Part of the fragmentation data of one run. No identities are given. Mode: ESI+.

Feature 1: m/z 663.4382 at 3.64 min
strong (>30%): 551.268 607.342
medium (5-30%): 495.201 495.461 496.148 497.204 552.235 553.332 598.799 599.766 608.240 616.672 617.006 618.550 622.507 628.116 630.835 643.998 645.608
weak (<5%): 576.929 578.002 600.001 600.979 618.782 632.741 637.773 646.987 647.458

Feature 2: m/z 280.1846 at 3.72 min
strong (>30%): 180.060
medium (5-30%): 147.994 149.012 153.059 168.005 181.014 182.058 208.002 261.043 263.123
weak (<5%): 119.975 121.137 137.049 138.040 154.018 230.014 231.145 233.031 244.039 245.124 248.038 262.045 276.056

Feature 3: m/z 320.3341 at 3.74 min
strong (>30%): 290.072
medium (5-30%): 161.970 181.033 190.018 290.985 303.147 310.085
weak (<5%): 151.126 221.053 251.070 254.025 260.116 262.803 272.080 273.149 280.897 288.847 300.991 301.962 302.133 304.209

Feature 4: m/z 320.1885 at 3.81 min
strong (>30%): 290.077
medium (5-30%): 161.000 161.999 180.968 190.038 272.084 291.195 300.964 303.316 313.846
weak (<5%): 133.970 149.989 164.915 191.772 201.021 219.928 244.084 246.084 248.959 260.960 261.990 274.989 275.834 285.161 288.053 300.145 303.083 317.928

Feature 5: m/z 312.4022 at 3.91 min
strong (>30%): 145.003 176.995 188.034
medium (5-30%): 121.068 121.928 137.044 145.992 155.887 162.069 175.025 178.066 182.116 189.038 199.022 199.939 236.928 252.111 255.935 263.072 270.959 294.915 295.282 305.914
weak (<5%): 160.022 253.157 255.088 267.008 302.242

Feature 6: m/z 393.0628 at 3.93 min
strong (>30%): 148.979 267.231 268.214 269.162 278.987 335.307 374.101 375.234 376.270
medium (5-30%): 199.055 209.025 217.084 251.032 260.940 297.023 299.997 305.162 318.075 328.993 332.710 336.211 336.894 347.803 348.195 348.839 349.151 374.979 375.998

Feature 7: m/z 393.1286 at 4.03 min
strong (>30%): 148.983 268.118 269.130 376.221
medium (5-30%): 163.064 167.000 192.147 199.065 211.039 224.198 239.105 241.116 243.995 264.988 267.020 279.086 297.166 302.053 307.110 335.265 336.053 347.778 352.084 373.237 373.985 374.202 375.100 377.105

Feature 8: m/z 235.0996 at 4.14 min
strong (>30%): 123.137 150.959 175.097 189.083 191.032 192.043 215.026 215.947 216.953
medium (5-30%): 121.164 131.084 132.147 137.053 145.047 146.057 147.036 149.167 159.928 164.866 175.984 187.173 193.011 197.000 202.976 203.148 207.084 207.866 210.990

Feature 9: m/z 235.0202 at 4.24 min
strong (>30%): 121.079 133.107 159.091 175.102 187.083 189.020 205.097 209.809 215.014 216.932 217.097
medium (5-30%): 105.116 160.898 164.022 172.835 176.111 183.928 188.053 190.202 190.898 191.104 193.022 201.021 206.130 208.897 215.865 216.060 218.098

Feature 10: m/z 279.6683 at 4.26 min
strong (>30%): 180.026
medium (5-30%): 119.991 153.069 167.979 182.060 208.053 234.020 252.066 261.049
weak (<5%): 109.028 122.957 125.027 137.991 139.005 147.978 149.039 150.004 154.069 176.960 178.059 191.002 229.985 233.007 243.076 260.098 261.281 262.037

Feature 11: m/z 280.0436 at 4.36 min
strong (>30%): 180.001
medium (5-30%): 153.013 181.064 182.012 252.210 263.133
weak (<5%): 107.102 109.084 134.016 145.024 149.982 154.011 177.063 178.031 187.128 189.046 199.053 204.910 207.165 208.029 219.063 233.954 245.030 249.117 260.998

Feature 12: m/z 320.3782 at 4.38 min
strong (>30%): 290.059
medium (5-30%): 161.973 181.039 189.915 259.023 291.084 297.704 300.971 303.052
weak (<5%): 150.991 160.928 180.147 190.991 191.990 231.959 260.991 272.081 275.074 277.078 284.030 285.053 286.902 288.742 291.959 295.837 298.932 301.960 315.709

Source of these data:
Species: Fungi
Instrument: amaZon X
Preparation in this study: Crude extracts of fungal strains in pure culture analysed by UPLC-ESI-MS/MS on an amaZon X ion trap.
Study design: Crude extracts of many fungal strains isolated from plant root endosphere were profiled by UPLC-ESI-MS/MS for chemotaxonomy. Each run is a different strain in pure culture.
This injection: setting: root endosphere isolate; method: UPLC-ESI-MS/MS, amaZon X; material: crude extract of pure fungal culture
Title: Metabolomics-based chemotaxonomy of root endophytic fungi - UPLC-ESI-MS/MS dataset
